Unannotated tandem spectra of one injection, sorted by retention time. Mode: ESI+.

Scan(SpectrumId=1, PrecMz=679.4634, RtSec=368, msms=[(186.120,17.4),(233.174,17.4),(244.162,11.5),(247.833,17.4),(337.103,26.6),(365.133,100.0),(366.142,23.5),(409.266,11.9),(438.289,17.4),(467.305,14.4)])

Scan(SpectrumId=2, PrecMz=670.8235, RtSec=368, msms=[(117.086,40.4),(137.103,32.4),(157.120,53.5),(166.126,100.0),(175.130,41.9),(186.120,39.7),(215.150,33.6),(233.172,59.3),(505.330,33.9),(667.797,50.1)])

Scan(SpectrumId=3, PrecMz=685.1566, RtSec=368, msms=[(99.070,33.6),(101.092,38.9),(108.083,32.7),(117.088,100.0),(186.120,69.9),(233.171,100.0),(337.110,61.1),(338.108,33.6),(408.247,31.0),(685.158,46.9)])

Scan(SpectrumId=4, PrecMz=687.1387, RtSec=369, msms=[(99.075,6.5),(117.086,16.2),(157.122,5.2),(175.131,12.5),(233.174,17.4),(247.831,5.9),(291.217,6.4),(337.102,6.2),(685.442,6.8),(687.138,100.0)])

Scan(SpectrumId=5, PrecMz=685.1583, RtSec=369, msms=[(99.076,47.1),(101.089,40.6),(117.085,100.0),(157.120,47.1),(175.132,83.3),(195.152,31.9),(233.174,75.3),(271.251,44.2),(282.281,37.7),(483.354,62.3)])

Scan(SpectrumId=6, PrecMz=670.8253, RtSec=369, msms=[(108.081,73.3),(117.086,100.0),(157.118,40.1),(166.127,32.2),(175.132,47.7),(186.122,58.2),(195.803,43.8),(215.143,40.8),(233.173,58.9),(291.219,60.8)])

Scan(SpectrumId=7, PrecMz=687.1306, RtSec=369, msms=[(99.074,6.5),(108.082,6.3),(115.070,5.6),(117.087,15.5),(166.125,9.5),(175.130,16.0),(195.146,10.5),(291.209,6.9),(685.434,6.8),(687.136,100.0)])

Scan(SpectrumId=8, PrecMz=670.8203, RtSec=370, msms=[(87.038,45.0),(108.081,100.0),(115.070,55.5),(117.087,77.2),(137.104,42.9),(166.123,82.6),(175.128,59.2),(195.146,64.4),(215.154,56.3),(233.173,52.0)])

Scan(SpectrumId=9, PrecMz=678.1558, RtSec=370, msms=[(117.087,14.5),(175.130,15.1),(247.829,18.2),(337.103,26.4),(365.136,100.0),(438.282,14.6),(467.308,17.2),(525.368,15.9),(583.400,19.2),(621.415,14.9)])

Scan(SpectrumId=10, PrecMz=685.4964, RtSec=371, msms=[(108.079,38.7),(115.073,75.6),(117.087,100.0),(175.128,82.5),(193.767,31.9),(195.148,60.6),(233.167,75.6),(291.218,33.1),(483.356,33.7),(621.409,35.6)])

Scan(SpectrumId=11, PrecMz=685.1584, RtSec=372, msms=[(99.076,48.9),(101.088,27.1),(115.069,35.1),(117.086,70.7),(137.104,52.0),(175.130,100.0),(233.169,53.8),(291.212,28.0),(386.230,34.7),(409.270,30.7)])

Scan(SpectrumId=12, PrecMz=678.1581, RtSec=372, msms=[(247.827,26.0),(267.173,18.2),(337.105,77.7),(365.135,100.0),(366.141,18.2),(409.265,23.8),(438.289,26.9),(438.788,16.4),(467.813,17.3),(496.331,31.1)])

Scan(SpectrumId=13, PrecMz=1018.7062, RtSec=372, msms=[(117.089,9.4),(158.128,7.1),(206.132,4.6),(337.100,7.5),(506.537,4.8),(621.429,6.3),(713.370,5.3),(733.546,4.8),(1016.708,11.4),(1018.706,100.0)])

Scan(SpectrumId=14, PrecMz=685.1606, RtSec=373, msms=[(101.092,20.9),(115.068,24.5),(117.087,100.0),(137.099,27.6),(157.119,26.1),(166.125,32.8),(175.131,59.8),(195.152,21.8),(233.173,69.9),(679.456,21.8)])

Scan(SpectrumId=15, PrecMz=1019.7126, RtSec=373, msms=[(215.156,6.4),(679.468,11.3),(853.576,7.3),(1016.231,9.8),(1016.720,16.6),(1017.065,6.6),(1017.208,7.3),(1017.743,15.1),(1018.106,9.0),(1019.710,100.0)])

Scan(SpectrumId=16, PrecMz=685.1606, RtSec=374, msms=[(99.075,48.5),(108.081,68.1),(115.070,39.0),(117.086,64.7),(166.127,41.4),(175.130,80.3),(233.174,100.0),(261.135,27.5),(291.213,51.2),(305.872,40.7)])

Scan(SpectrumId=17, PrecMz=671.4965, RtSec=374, msms=[(99.075,45.0),(108.082,58.9),(117.088,100.0),(137.102,64.4),(175.130,67.4),(233.173,75.1),(273.185,39.6),(505.334,37.8),(563.371,43.5),(621.412,59.2)])

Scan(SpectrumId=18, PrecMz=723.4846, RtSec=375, msms=[(439.207,13.4),(495.262,17.8),(551.328,27.0),(552.322,20.6),(607.393,40.9),(608.400,15.7),(663.452,100.0),(664.457,45.9),(685.426,29.3),(686.445,14.6)])

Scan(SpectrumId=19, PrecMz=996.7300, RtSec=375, msms=[(117.086,62.5),(137.102,38.2),(175.128,52.5),(195.144,25.6),(233.175,45.2),(234.184,24.3),(262.199,28.9),(337.105,100.0),(349.760,24.9),(685.442,46.9)])

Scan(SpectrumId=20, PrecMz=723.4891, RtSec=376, msms=[(108.082,8.7),(495.264,11.2),(551.328,24.8),(552.333,11.2),(607.393,27.2),(608.394,16.7),(663.453,100.0),(664.460,34.4),(665.461,10.0),(685.434,21.0)])

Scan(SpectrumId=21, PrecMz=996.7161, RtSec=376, msms=[(99.074,14.2),(117.086,45.6),(157.117,18.8),(175.129,38.4),(204.152,17.7),(233.173,23.8),(291.215,24.7),(337.106,100.0),(685.431,20.1),(686.438,16.8)])

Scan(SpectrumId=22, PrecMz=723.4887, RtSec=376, msms=[(439.204,9.4),(495.268,9.4),(551.329,22.8),(552.333,9.4),(607.392,29.1),(608.395,13.7),(663.454,100.0),(664.458,45.3),(665.468,11.2),(685.435,29.6)])

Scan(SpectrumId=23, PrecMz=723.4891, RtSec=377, msms=[(495.265,19.2),(551.328,27.0),(552.334,11.8),(607.390,46.6),(608.391,11.6),(663.454,100.0),(664.460,40.2),(665.463,9.8),(685.437,28.7),(686.437,8.7)])

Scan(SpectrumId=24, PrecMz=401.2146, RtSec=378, msms=[(163.072,10.4),(232.976,6.9),(294.976,6.7),(352.678,100.0),(353.181,14.8),(353.680,40.2),(360.185,6.5),(389.692,10.0),(399.206,6.9),(399.305,13.3)])

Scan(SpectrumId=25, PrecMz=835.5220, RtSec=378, msms=[(137.106,8.4),(172.065,11.1),(173.076,100.0),(262.134,8.2),(325.218,8.7),(421.955,9.0),(438.290,13.0),(610.423,10.1),(650.960,9.2),(801.691,8.2)])

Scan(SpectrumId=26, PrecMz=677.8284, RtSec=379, msms=[(186.121,34.4),(233.176,35.0),(267.176,53.5),(302.209,31.1),(337.109,37.2),(365.135,100.0),(389.257,33.1),(409.270,30.0),(467.308,32.8),(663.455,86.5)])

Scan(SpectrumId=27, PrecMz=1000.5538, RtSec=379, msms=[(117.087,11.7),(137.102,8.6),(175.131,22.5),(233.172,13.7),(291.213,7.7),(337.103,100.0),(338.110,14.3),(349.257,6.2),(685.438,16.4),(686.440,5.4)])

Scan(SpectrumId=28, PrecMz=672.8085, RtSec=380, msms=[(99.076,55.1),(108.080,62.5),(115.070,36.8),(117.087,100.0),(166.124,61.1),(175.131,69.0),(186.123,46.8),(215.145,41.3),(233.173,72.4),(505.335,40.2)])

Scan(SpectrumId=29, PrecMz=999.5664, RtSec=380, msms=[(99.073,9.2),(117.086,17.6),(175.131,17.0),(215.161,8.4),(233.173,9.2),(291.216,12.5),(337.105,100.0),(338.105,16.7),(349.266,9.3),(685.432,16.5)])

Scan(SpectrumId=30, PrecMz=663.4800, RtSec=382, msms=[(117.086,63.0),(175.130,44.4),(291.215,17.5),(439.203,25.6),(495.266,55.6),(496.267,16.9),(551.328,75.5),(552.334,37.8),(607.390,100.0),(608.393,50.0)])

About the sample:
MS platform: maXis
Study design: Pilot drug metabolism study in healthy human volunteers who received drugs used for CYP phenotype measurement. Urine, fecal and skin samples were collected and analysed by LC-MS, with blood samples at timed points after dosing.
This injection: run type: blank
Project: DrugMetabolism
Tags: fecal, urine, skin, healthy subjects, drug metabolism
